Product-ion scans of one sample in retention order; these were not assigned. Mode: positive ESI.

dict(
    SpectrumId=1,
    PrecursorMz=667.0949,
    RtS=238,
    masses=np.array([129.1052,171.1112,227.0698,228.0682,316.1195,387.1510,663.7997,664.1587,664.3140,667.0946]),
    heights=np.array([85,47,54,34,42,33,44,36,61,100])
)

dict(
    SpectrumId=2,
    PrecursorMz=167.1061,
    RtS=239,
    masses=np.array([84.9567,123.0803,137.0463,143.0081,143.9682,143.9961,161.9895,162.0122,167.1067]),
    heights=np.array([8,5,6,9,5,11,7,8,100])
)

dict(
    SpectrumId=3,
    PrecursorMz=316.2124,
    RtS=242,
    masses=np.array([105.0329,132.0107,139.1150,144.0945,149.0600,179.0506,188.0752,195.1487,253.9957,316.2111]),
    heights=np.array([25,66,20,17,100,25,24,17,19,50])
)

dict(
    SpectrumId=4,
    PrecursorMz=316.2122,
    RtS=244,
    masses=np.array([99.0766,110.0667,132.0107,134.0916,139.1116,149.0602,177.1317,226.0841,298.1522,316.2120]),
    heights=np.array([16,13,100,18,14,66,14,13,26,93])
)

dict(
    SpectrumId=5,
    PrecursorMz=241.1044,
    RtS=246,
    masses=np.array([76.0371,154.8131,166.0157,168.0871,184.9963,189.0649,193.1006,194.0103,223.1782,241.1051]),
    heights=np.array([11,12,10,12,10,12,11,10,10,100])
)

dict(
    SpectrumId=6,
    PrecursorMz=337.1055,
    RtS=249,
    masses=np.array([87.0459,139.1139,144.1080,148.0152,194.1160,226.1592,243.0322,320.1212,335.1430,337.1104]),
    heights=np.array([14,19,18,19,15,15,20,15,18,100])
)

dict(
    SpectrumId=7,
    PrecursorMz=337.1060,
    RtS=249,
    masses=np.array([134.0927,139.1121,142.0182,169.0220,195.1278,265.9499,294.0932,299.1472,308.0882,337.1078]),
    heights=np.array([10,10,9,9,9,11,12,12,10,100])
)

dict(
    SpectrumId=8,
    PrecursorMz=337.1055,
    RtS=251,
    masses=np.array([97.0348,139.1088,157.1220,179.0500,181.0547,219.0923,314.7394,335.1329,335.2458,337.1042]),
    heights=np.array([9,16,27,18,10,9,10,15,11,100])
)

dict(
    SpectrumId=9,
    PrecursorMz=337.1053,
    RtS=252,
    masses=np.array([120.0830,126.0264,166.0872,179.0548,181.0613,234.1445,270.9973,291.0916,335.1686,337.1072]),
    heights=np.array([10,10,15,11,7,8,8,7,8,100])
)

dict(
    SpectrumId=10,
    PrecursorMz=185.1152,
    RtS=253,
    masses=np.array([117.9777,123.9809,125.9834,127.0956,128.9207,129.0235,136.9931,163.1087,182.1265,185.1143]),
    heights=np.array([12,8,9,13,9,13,10,10,8,100])
)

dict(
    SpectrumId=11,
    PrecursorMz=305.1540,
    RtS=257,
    masses=np.array([97.0983,109.1031,117.0661,122.0944,159.0866,179.0489,249.1004,260.0259,287.1432,288.1302]),
    heights=np.array([29,16,19,20,100,60,19,17,79,17])
)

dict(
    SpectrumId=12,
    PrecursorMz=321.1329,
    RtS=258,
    masses=np.array([83.0497,182.1275,183.0110,197.0376,228.1001,255.1183,286.0769,304.1280,319.1171,321.1313]),
    heights=np.array([9,6,7,7,8,9,8,7,10,100])
)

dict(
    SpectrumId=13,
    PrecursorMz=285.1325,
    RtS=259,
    masses=np.array([120.0837,129.9612,135.0302,184.9939,189.0898,199.1005,244.0986,246.0589,279.0614,285.1323]),
    heights=np.array([3,2,2,3,2,4,2,2,2,100])
)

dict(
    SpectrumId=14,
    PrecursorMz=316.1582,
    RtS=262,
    masses=np.array([90.0576,107.0486,149.0611,185.9930,192.0715,244.0820,262.0614,268.0137,298.1480,314.1360]),
    heights=np.array([12,12,100,12,13,13,20,13,28,20])
)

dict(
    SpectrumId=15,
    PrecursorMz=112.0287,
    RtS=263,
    masses=np.array([93.0206,112.0299]),
    heights=np.array([20,100])
)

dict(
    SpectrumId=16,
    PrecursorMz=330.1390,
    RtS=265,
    masses=np.array([86.0052,132.0104,149.0580,159.0822,207.1338,253.0231,289.1530,292.0924,312.1322,328.2130]),
    heights=np.array([16,100,16,12,11,11,12,12,13,18])
)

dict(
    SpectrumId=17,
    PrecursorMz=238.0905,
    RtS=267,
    masses=np.array([88.0357,89.0589,134.0954,135.0999,159.1038,176.9954,193.0247,193.0901,231.0550,238.0893]),
    heights=np.array([11,10,40,10,10,10,11,10,12,100])
)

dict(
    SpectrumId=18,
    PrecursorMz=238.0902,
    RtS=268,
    masses=np.array([119.0884,134.0989,146.0942,159.1041,164.0318,192.0829,194.9980,202.0946,207.0428,238.0909]),
    heights=np.array([9,29,10,14,10,13,15,14,10,100])
)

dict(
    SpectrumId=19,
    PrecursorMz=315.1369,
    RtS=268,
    masses=np.array([149.0593,170.0294,180.0811,189.1156,239.0444,247.0810,257.0076,288.8110,297.1293,313.1607]),
    heights=np.array([68,30,16,16,19,17,17,18,27,100])
)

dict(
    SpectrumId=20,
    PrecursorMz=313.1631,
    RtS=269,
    masses=np.array([148.0457,148.9918,149.0630,184.9870,212.1685,253.0658,311.1265,311.1924,311.2928,313.1650]),
    heights=np.array([12,12,31,10,14,10,15,12,11,100])
)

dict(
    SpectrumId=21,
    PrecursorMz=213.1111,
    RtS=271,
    masses=np.array([84.9563,125.9744,153.1279,166.0556,194.1166,213.1111]),
    heights=np.array([9,7,6,9,6,100])
)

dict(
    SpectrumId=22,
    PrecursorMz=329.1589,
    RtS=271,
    masses=np.array([149.0594,157.0145,167.0272,239.9751,241.0798,273.9834,312.1384,321.0185,327.1931,329.1573]),
    heights=np.array([8,3,3,3,3,3,5,3,5,100])
)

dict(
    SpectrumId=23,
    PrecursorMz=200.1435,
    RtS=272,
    masses=np.array([89.9393,96.0751,110.0597,153.9606,154.1248,155.0344,171.1029,172.1060,183.1537,200.1411]),
    heights=np.array([7,10,7,10,13,8,7,7,7,100])
)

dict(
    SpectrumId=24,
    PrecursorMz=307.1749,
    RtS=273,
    masses=np.array([76.0209,113.0618,114.0634,155.1132,175.0293,180.0652,197.1124,201.0507,260.0359,305.1484]),
    heights=np.array([12,100,21,12,17,12,12,12,11,22])
)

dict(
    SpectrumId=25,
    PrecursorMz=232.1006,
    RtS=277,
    masses=np.array([105.0304,119.0811,133.0306,138.0906,175.0356,186.0859,190.0927,201.0978,209.0562,232.1009]),
    heights=np.array([16,12,27,20,11,14,16,12,12,100])
)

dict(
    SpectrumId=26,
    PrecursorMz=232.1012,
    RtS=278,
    masses=np.array([85.0277,104.0386,133.0314,138.0973,152.0173,186.0975,187.0694,187.0979,190.0914,232.0995]),
    heights=np.array([7,6,6,8,6,6,6,7,10,100])
)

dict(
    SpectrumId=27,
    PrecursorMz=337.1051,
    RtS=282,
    masses=np.array([122.0244,156.1048,163.1100,171.1025,211.0086,235.0656,281.0152,319.1707,335.1867,337.1075]),
    heights=np.array([7,9,7,8,8,9,8,10,16,100])
)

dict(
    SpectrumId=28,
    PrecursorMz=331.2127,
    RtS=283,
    masses=np.array([127.1118,141.9955,149.0598,258.1042,262.0999,288.0764,297.0482,329.1280,329.1974,331.2101]),
    heights=np.array([25,8,46,10,8,8,10,36,22,100])
)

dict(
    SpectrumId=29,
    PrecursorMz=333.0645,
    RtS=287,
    masses=np.array([123.0900,149.0585,153.0842,167.1065,235.0040,262.1453,313.1632,314.1607,331.1776,333.0639]),
    heights=np.array([4,17,4,7,4,5,13,7,15,100])
)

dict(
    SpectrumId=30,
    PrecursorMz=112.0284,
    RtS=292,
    masses=np.array([79.0184,84.0161,88.0285,90.0179,93.0194,97.0306,99.0186,100.0186,106.0146,112.0281]),
    heights=np.array([16,14,13,9,31,6,16,5,7,100])
)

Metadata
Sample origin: Mus musculus
MS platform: Bruker impact HD (Q-TOF)
Preparation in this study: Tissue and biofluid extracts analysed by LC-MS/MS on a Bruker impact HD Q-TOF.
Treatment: poly(I:C) (maternal immune stimulation)
Time: embryonic day 17.5
Material: fetal liver
Title: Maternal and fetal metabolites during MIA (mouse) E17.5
